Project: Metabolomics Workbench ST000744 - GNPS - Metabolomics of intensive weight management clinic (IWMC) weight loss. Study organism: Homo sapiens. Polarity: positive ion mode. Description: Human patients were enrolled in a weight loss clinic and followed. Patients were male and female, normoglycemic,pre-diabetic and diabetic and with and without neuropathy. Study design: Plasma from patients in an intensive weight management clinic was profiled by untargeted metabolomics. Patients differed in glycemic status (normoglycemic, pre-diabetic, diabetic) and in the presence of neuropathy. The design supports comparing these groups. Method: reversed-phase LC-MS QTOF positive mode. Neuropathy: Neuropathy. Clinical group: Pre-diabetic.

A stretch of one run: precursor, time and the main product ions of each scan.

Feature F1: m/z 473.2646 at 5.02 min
| m/z | rel. int. |
|---|---|
| 59.062 | 10 |
| 83.061 | 1 |
| 88.112 | 1 |
| 102.132 | 1 |
| 119.093 | 1 |
| 147.020 | 5 |
| 301.145 | 2 |
| 305.035 | 2 |
| 361.074 | 2 |
| 361.099 | 6 |
| 413.272 | 35 |
| 414.282 | 3 |
| 417.159 | 19 |
| 417.212 | 5 |
| 422.290 | 3 |
| 473.270 | 100 |

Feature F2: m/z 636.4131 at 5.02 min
| m/z | rel. int. |
|---|---|
| 88.113 | 3 |
| 225.034 | 2 |
| 253.199 | 2 |
| 257.194 | 6 |
| 269.187 | 3 |
| 281.095 | 4 |
| 281.129 | 3 |
| 303.154 | 3 |
| 333.157 | 8 |
| 341.089 | 3 |
| 507.169 | 3 |
| 507.193 | 3 |
| 563.218 | 6 |
| 563.246 | 15 |
| 619.301 | 100 |

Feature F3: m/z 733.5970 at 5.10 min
| m/z | rel. int. |
|---|---|
| 184.073 | 23 |
| 675.548 | 100 |
| 733.602 | 21 |

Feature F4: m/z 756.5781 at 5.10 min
| m/z | rel. int. |
|---|---|
| 137.136 | 2 |
| 184.073 | 16 |
| 189.160 | 6 |
| 297.255 | 2 |
| 353.340 | 2 |
| 366.380 | 4 |
| 514.458 | 9 |
| 515.461 | 21 |
| 545.513 | 40 |
| 573.452 | 2 |
| 638.450 | 8 |
| 639.457 | 39 |
| 639.496 | 5 |
| 697.511 | 5 |
| 697.539 | 25 |
| 698.538 | 100 |
| 721.571 | 3 |
| 738.567 | 3 |
| 754.133 | 2 |

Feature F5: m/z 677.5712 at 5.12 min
| m/z | rel. int. |
|---|---|
| 124.999 | 2 |
| 184.073 | 100 |
| 185.076 | 38 |
| 186.078 | 18 |
| 659.542 | 5 |
| 675.400 | 3 |

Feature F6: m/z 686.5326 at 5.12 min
| m/z | rel. int. |
|---|---|
| 113.134 | 3 |
| 149.023 | 19 |
| 167.031 | 6 |
| 184.072 | 24 |
| 205.088 | 6 |
| 261.155 | 4 |
| 279.159 | 20 |
| 391.288 | 80 |
| 408.311 | 5 |
| 474.462 | 3 |
| 492.473 | 3 |
| 514.448 | 4 |
| 514.467 | 13 |
| 638.451 | 36 |
| 639.475 | 2 |
| 645.297 | 2 |
| 656.996 | 4 |
| 675.551 | 100 |
| 676.557 | 6 |
| 676.597 | 2 |
| 686.538 | 46 |

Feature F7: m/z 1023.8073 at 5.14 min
| m/z | rel. int. |
|---|---|
| 184.065 | 10 |
| 184.074 | 2 |
| 262.266 | 5 |
| 263.266 | 5 |
| 514.458 | 2 |
| 518.474 | 12 |
| 518.502 | 17 |
| 519.490 | 32 |
| 638.450 | 22 |
| 638.475 | 4 |
| 675.542 | 100 |
| 675.589 | 6 |
| 675.600 | 13 |
| 697.506 | 36 |
| 697.537 | 100 |
| 697.577 | 11 |
| 698.526 | 17 |
| 699.568 | 3 |
| 842.607 | 10 |
| 843.616 | 14 |
| 989.464 | 7 |
| 1005.653 | 55 |
| 1005.700 | 17 |

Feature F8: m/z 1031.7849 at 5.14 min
| m/z | rel. int. |
|---|---|
| 429.373 | 1 |
| 492.473 | 1 |
| 584.258 | 1 |
| 638.472 | 1 |
| 682.589 | 1 |
| 694.522 | 10 |
| 695.030 | 1 |
| 697.499 | 1 |
| 697.529 | 8 |
| 698.515 | 1 |
| 698.542 | 2 |
| 699.527 | 3 |
| 786.086 | 3 |
| 837.498 | 1 |
| 1000.483 | 1 |
| 1014.703 | 1 |
| 1028.995 | 1 |
| 1031.795 | 100 |

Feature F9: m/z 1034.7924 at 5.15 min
| m/z | rel. int. |
|---|---|
| 413.265 | 5 |
| 414.280 | 3 |
| 514.461 | 7 |
| 638.459 | 15 |
| 639.471 | 2 |
| 643.317 | 2 |
| 644.295 | 9 |
| 644.325 | 5 |
| 697.532 | 100 |
| 698.529 | 13 |
| 1034.804 | 63 |

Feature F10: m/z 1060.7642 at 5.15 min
| m/z | rel. int. |
|---|---|
| 104.105 | 7 |
| 638.444 | 11 |
| 697.534 | 89 |
| 698.521 | 12 |
| 709.426 | 4 |
| 713.492 | 7 |
| 856.586 | 7 |
| 1031.008 | 9 |
| 1060.757 | 100 |

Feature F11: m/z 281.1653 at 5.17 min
| m/z | rel. int. |
|---|---|
| 121.029 | 4 |
| 122.030 | 4 |
| 123.031 | 4 |
| 149.022 | 59 |
| 150.027 | 84 |
| 151.028 | 100 |
| 205.086 | 3 |
| 206.090 | 7 |
| 207.091 | 17 |
| 281.169 | 22 |

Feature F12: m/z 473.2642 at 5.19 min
| m/z | rel. int. |
|---|---|
| 59.062 | 13 |
| 88.112 | 3 |
| 147.019 | 1 |
| 159.017 | 1 |
| 165.026 | 1 |
| 229.003 | 1 |
| 237.114 | 1 |
| 301.149 | 4 |
| 340.325 | 1 |
| 361.099 | 3 |
| 413.269 | 29 |
| 414.271 | 2 |
| 417.157 | 15 |
| 417.230 | 1 |
| 438.423 | 4 |
| 456.423 | 2 |
| 473.267 | 100 |

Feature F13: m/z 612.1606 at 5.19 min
| m/z | rel. int. |
|---|---|
| 207.033 | 12 |
| 223.064 | 23 |
| 248.989 | 3 |
| 265.018 | 4 |
| 266.995 | 4 |
| 281.053 | 100 |
| 297.084 | 60 |
| 299.061 | 10 |
| 355.072 | 68 |
| 371.102 | 4 |
| 373.086 | 6 |
| 487.075 | 2 |
| 595.141 | 21 |
| 612.168 | 80 |

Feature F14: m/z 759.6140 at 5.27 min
| m/z | rel. int. |
|---|---|
| 184.073 | 22 |
| 701.563 | 100 |
| 759.614 | 24 |

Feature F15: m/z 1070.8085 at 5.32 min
| m/z | rel. int. |
|---|---|
| 461.781 | 2 |
| 518.502 | 1 |
| 644.334 | 1 |
| 664.491 | 1 |
| 665.458 | 1 |
| 679.396 | 4 |
| 680.373 | 1 |
| 680.409 | 2 |
| 701.539 | 1 |
| 709.568 | 1 |
| 720.539 | 7 |
| 721.047 | 1 |
| 723.539 | 5 |
| 723.576 | 3 |
| 724.542 | 2 |
| 863.480 | 1 |
| 1010.570 | 3 |
| 1070.816 | 100 |

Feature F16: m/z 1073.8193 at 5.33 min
| m/z | rel. int. |
|---|---|
| 540.486 | 8 |
| 643.342 | 3 |
| 664.470 | 20 |
| 665.487 | 3 |
| 723.547 | 100 |
| 724.551 | 20 |
| 739.538 | 3 |
| 1073.825 | 75 |

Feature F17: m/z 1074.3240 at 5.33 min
| m/z | rel. int. |
|---|---|
| 540.477 | 11 |
| 541.486 | 3 |
| 664.474 | 19 |
| 665.454 | 2 |
| 665.487 | 7 |
| 723.540 | 100 |
| 724.543 | 51 |
| 725.530 | 2 |
| 725.565 | 2 |
| 1014.477 | 7 |
| 1043.456 | 4 |
| 1074.326 | 99 |

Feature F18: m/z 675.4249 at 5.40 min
| m/z | rel. int. |
|---|---|
| 184.073 | 18 |
| 617.182 | 1 |
| 657.529 | 1 |
| 675.428 | 100 |

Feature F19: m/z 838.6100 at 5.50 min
| m/z | rel. int. |
|---|---|
| 184.072 | 10 |
| 780.557 | 100 |
| 838.606 | 28 |

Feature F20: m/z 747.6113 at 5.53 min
| m/z | rel. int. |
|---|---|
| 184.072 | 27 |
| 301.142 | 1 |
| 469.317 | 1 |
| 469.333 | 2 |
| 491.362 | 1 |
| 689.563 | 29 |
| 729.602 | 4 |
| 730.522 | 1 |
| 741.532 | 1 |
| 741.561 | 1 |
| 742.540 | 1 |
| 747.605 | 100 |

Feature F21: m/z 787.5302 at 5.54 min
| m/z | rel. int. |
|---|---|
| 184.068 | 12 |
| 184.078 | 5 |
| 185.077 | 3 |
| 219.178 | 3 |
| 220.175 | 1 |
| 221.174 | 1 |
| 444.222 | 3 |
| 502.271 | 2 |
| 598.485 | 3 |
| 598.519 | 2 |
| 601.520 | 1 |
| 602.520 | 2 |
| 646.501 | 2 |
| 668.440 | 4 |
| 727.515 | 7 |
| 728.452 | 3 |
| 728.481 | 2 |
| 728.568 | 2 |
| 729.521 | 2 |
| 729.585 | 19 |
| 730.562 | 3 |
| 752.558 | 2 |
| 756.534 | 1 |
| 776.526 | 3 |
| 777.508 | 2 |
| 780.567 | 2 |
| 785.062 | 2 |
| 787.531 | 100 |

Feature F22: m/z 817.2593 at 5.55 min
| m/z | rel. int. |
|---|---|
| 179.108 | 2 |
| 184.073 | 12 |
| 219.175 | 5 |
| 688.401 | 2 |
| 730.541 | 100 |
| 800.530 | 6 |

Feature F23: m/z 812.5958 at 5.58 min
| m/z | rel. int. |
|---|---|
| 184.073 | 12 |
| 752.518 | 3 |
| 754.541 | 100 |
| 812.594 | 57 |

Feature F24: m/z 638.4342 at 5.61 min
| m/z | rel. int. |
|---|---|
| 88.112 | 17 |
| 223.051 | 3 |
| 279.109 | 3 |
| 335.177 | 4 |
| 453.121 | 5 |
| 509.187 | 18 |
| 565.248 | 14 |
| 621.311 | 100 |
| 638.434 | 93 |

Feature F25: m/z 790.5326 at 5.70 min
| m/z | rel. int. |
|---|---|
| 146.980 | 3 |
| 184.073 | 16 |
| 595.466 | 8 |
| 595.493 | 5 |
| 601.519 | 14 |
| 607.481 | 8 |
| 619.462 | 9 |
| 619.489 | 5 |
| 703.573 | 20 |
| 719.467 | 15 |
| 731.442 | 3 |
| 731.471 | 5 |
| 731.537 | 9 |
| 732.549 | 38 |
| 743.472 | 14 |
| 755.563 | 3 |
| 756.582 | 3 |
| 757.560 | 3 |
| 760.535 | 7 |
| 773.551 | 6 |
| 778.542 | 100 |
| 779.546 | 9 |
| 780.566 | 3 |
| 781.576 | 3 |

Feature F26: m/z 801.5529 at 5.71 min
| m/z | rel. int. |
|---|---|
| 184.073 | 2 |
| 203.143 | 2 |
| 219.174 | 73 |
| 728.466 | 2 |
| 784.529 | 16 |
| 801.559 | 100 |

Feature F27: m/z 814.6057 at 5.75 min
| m/z | rel. int. |
|---|---|
| 184.073 | 11 |
| 631.471 | 2 |
| 755.466 | 2 |
| 756.557 | 100 |
| 814.605 | 28 |

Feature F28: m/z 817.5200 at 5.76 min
| m/z | rel. int. |
|---|---|
| 179.106 | 16 |
| 184.072 | 12 |
| 185.077 | 2 |
| 203.142 | 2 |
| 219.175 | 70 |
| 235.171 | 5 |
| 576.274 | 5 |
| 628.538 | 3 |
| 632.343 | 4 |
| 688.398 | 9 |
| 744.462 | 29 |
| 758.470 | 3 |
| 758.524 | 4 |
| 758.561 | 13 |
| 758.590 | 4 |
| 759.568 | 100 |
| 781.556 | 4 |
| 800.525 | 4 |
| 800.551 | 5 |
| 802.540 | 3 |

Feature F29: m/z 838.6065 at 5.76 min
| m/z | rel. int. |
|---|---|
| 184.073 | 10 |
| 780.556 | 100 |
| 838.610 | 21 |

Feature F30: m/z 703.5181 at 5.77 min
| m/z | rel. int. |
|---|---|
| 86.097 | 5 |
| 104.107 | 2 |
| 125.000 | 10 |
| 166.063 | 2 |
| 184.073 | 100 |
| 184.857 | 10 |
| 184.963 | 6 |
| 185.066 | 9 |
| 185.168 | 5 |
| 264.269 | 2 |
| 502.500 | 3 |
| 626.490 | 3 |
| 685.567 | 29 |
| 701.337 | 13 |
